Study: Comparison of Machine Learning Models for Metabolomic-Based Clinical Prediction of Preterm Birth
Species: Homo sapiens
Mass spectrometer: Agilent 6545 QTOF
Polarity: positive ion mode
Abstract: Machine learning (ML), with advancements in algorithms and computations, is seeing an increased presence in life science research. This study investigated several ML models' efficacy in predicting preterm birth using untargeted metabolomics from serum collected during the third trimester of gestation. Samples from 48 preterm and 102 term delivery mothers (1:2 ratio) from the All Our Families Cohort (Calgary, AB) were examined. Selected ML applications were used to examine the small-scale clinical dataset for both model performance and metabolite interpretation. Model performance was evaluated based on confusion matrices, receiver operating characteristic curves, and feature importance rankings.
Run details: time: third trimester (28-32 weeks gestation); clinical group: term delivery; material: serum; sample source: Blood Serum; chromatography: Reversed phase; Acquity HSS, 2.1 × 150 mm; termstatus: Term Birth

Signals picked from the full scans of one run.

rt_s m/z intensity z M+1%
500 280.189 1.1e3 - -
501 272.200 2.9e3 1 22
501 498.307 2.1e3 1 20
501 220.166 1.5e3 - -
501 241.140 8.5e2 - -
501 374.226 7.6e2 - -
501 433.254 3.1e3 1 23
501 681.436 9.0e2 - -
502 309.130 4.2e3 - -
502 251.089 1.2e3 - -
502 316.284 2.6e3 1 19
502 279.192 1.7e3 - -
502 476.294 1.7e3 2 57
503 281.172 1.7e3 - -
503 637.407 1.4e3 - -
503 255.156 4.5e3 1 11
503 251.162 1.5e3 1 23
503 255.122 1.0e3 - -
503 204.090 9.3e2 - -
503 195.583 8.5e2 - -
503 235.130 8.2e2 - -
504 341.119 2.4e3 1 17
504 593.385 2.0e3 - -
504 351.214 8.6e2 - -
504 333.166 4.2e3 1 17
504 275.161 2.7e3 - -
504 407.202 1.8e3 1 23
504 169.086 1.1e3 - -
504 212.585 9.6e2 - -
505 192.072 9.3e2 - -
505 269.171 4.5e3 1 14
505 114.502 2.2e3 - -
505 121.028 1.9e3 - -
505 324.038 1.5e3 - -
505 303.116 9.0e2 - -
505 307.048 5.9e3 1 14
505 242.069 4.4e3 2 24
505 93.988 1.8e3 - -
505 454.281 1.8e3 2 50
505 172.052 1.6e3 - -
505 181.038 1.1e3 - -
505 123.507 8.8e2 - -
505 233.011 7.6e2 - -
505 531.218 7.2e2 - -
506 137.523 3.0e3 - -
506 549.359 2.7e3 - -
506 340.022 1.1e3 - -
506 267.134 1.6e3 - -
507 275.088 7.7e2 - -
507 505.333 3.3e3 1 26
507 251.127 1.3e3 - -
508 432.268 1.2e3 2 38
508 299.122 8.6e2 - -
508 313.176 8.2e2 - -
508 345.166 2.9e3 1 19
508 437.192 2.7e3 1 23
508 198.588 7.2e2 - -
509 157.549 8.6e2 - -
509 217.106 8.6e2 - -
509 449.249 2.1e3 1 23
509 272.294 7.5e2 - -
509 439.228 9.6e2 - -
510 337.161 1.4e3 - -
510 410.254 8.1e2 2 42
511 158.962 5.7e3 - -
511 319.150 3.4e3 1 17
511 281.114 9.0e2 - -
512 153.127 9.1e2 - -
512 171.138 8.9e2 - -
512 462.310 8.6e2 - -
512 287.161 7.5e2 - -
512 231.135 3.5e3 - -
512 332.315 1.3e3 1 23
512 425.183 8.4e2 - -
512 331.150 3.3e3 1 19
512 325.174 7.9e2 - -
513 461.307 4.0e3 - -
513 213.096 3.5e3 2 22
513 404.262 8.1e2 1 41
513 253.119 2.5e3 1 16
513 306.204 1.5e3 - -
513 233.608 1.3e3 2 32
513 361.161 1.1e3 1 32
513 385.196 7.4e2 - -
513 121.089 3.2e3 - -
513 122.096 2.8e3 - -
513 297.175 1.6e3 - -
513 106.065 8.0e2 - -
514 305.171 1.6e3 - -
514 223.131 8.9e2 - -
514 241.120 8.0e2 - -
514 269.208 7.9e2 - -
514 305.208 1.1e3 - -
515 321.166 2.5e3 1 15
515 417.280 3.7e3 1 20
516 249.145 1.3e3 - -
516 615.380 8.8e2 2 72
516 207.136 1.4e3 - -
516 261.107 9.9e2 - -
517 395.202 5.5e3 1 17
517 347.181 1.3e3 - -
517 405.187 2.0e3 - -
517 308.124 1.3e3 1 25
517 349.161 1.0e3 1 24
517 286.143 8.3e2 - -
517 209.117 7.6e2 - -
517 195.583 2.5e3 2 34
517 379.207 1.4e3 - -
517 355.148 1.4e3 - -
517 353.191 7.4e2 - -
518 277.140 6.2e3 1 14
518 221.078 8.9e2 - -
518 252.122 2.6e3 1 25
518 332.315 1.3e3 - -
518 571.354 1.3e3 2 60
518 469.286 8.4e2 2 55
519 303.156 1.2e3 - -
519 135.080 1.1e3 - -
519 261.146 1.8e3 1 20
519 98.984 1.6e3 - -
519 352.983 1.5e3 - -
519 291.155 1.4e3 - -
519 447.273 1.0e3 - -
519 165.572 9.2e2 - -
519 273.145 5.8e3 1 13
519 317.134 4.8e3 1 14
519 251.163 3.3e3 1 16
519 371.181 1.8e3 1 18
519 327.006 1.8e3 - -
519 329.004 1.6e3 - -
519 217.121 1.4e3 - -
519 119.086 8.6e2 - -
519 523.301 7.8e2 - -
520 348.988 5.6e3 1 8
520 325.197 5.4e3 1 19
520 315.155 1.8e3 - -
520 313.125 1.4e3 - -
520 549.343 1.4e3 - -
520 289.176 3.5e3 1 17
520 283.129 1.2e3 - -
520 239.124 1.2e3 - -
520 212.200 1.0e3 - -
520 365.191 7.3e2 - -
520 269.172 2.7e3 1 18
520 373.254 1.1e3 - -
521 255.194 8.8e2 - -
521 549.843 7.5e2 2 49
522 407.202 2.4e3 1 22
522 271.189 1.1e3 - -
522 237.184 7.7e2 - -
522 184.590 1.4e3 - -
522 257.174 1.6e3 - -
522 425.260 1.2e3 - -
522 164.077 1.1e3 - -
523 361.257 4.2e3 1 18
523 343.247 4.2e3 1 22
523 200.106 2.2e3 2 20
524 265.140 2.0e3 1 13
524 527.328 1.3e3 2 55
524 81.520 7.5e2 - -
524 329.171 2.5e3 1 21
524 330.299 1.1e3 - -
524 293.135 1.0e3 - -
524 179.106 8.2e2 - -
525 221.151 5.8e3 - -
525 316.187 4.4e3 1 16
525 363.176 2.0e3 1 19
526 235.167 2.8e3 - -
526 379.171 1.7e3 1 24
526 403.246 1.6e3 2 45
526 188.070 8.9e2 - -
527 389.228 1.1e3 - -
527 433.255 4.8e3 1 19
527 237.145 1.5e3 - -
527 315.191 9.4e2 - -
527 381.233 1.4e3 2 50
527 739.479 8.0e2 - -
528 468.306 1.6e3 1 28
529 398.240 4.2e3 1 22
529 505.316 1.2e3 - -
529 167.078 1.2e3 - -
529 146.564 1.0e3 - -
529 195.137 1.2e3 - -
529 257.112 9.1e2 - -
529 412.319 3.2e3 1 28
529 483.302 1.0e3 - -
529 143.072 8.4e2 - -
530 287.160 1.3e3 - -
530 331.142 1.3e3 - -
530 453.243 8.6e2 - -
530 173.096 7.6e2 - -
530 163.585 3.1e3 - -
530 279.156 1.8e3 1 19
530 695.453 1.6e3 - -
531 233.586 2.5e3 2 25
531 254.100 1.4e3 2 25
531 795.358 9.9e2 1 47
531 172.169 3.6e3 1 14
531 339.213 3.0e3 1 16
531 335.145 2.2e3 - -
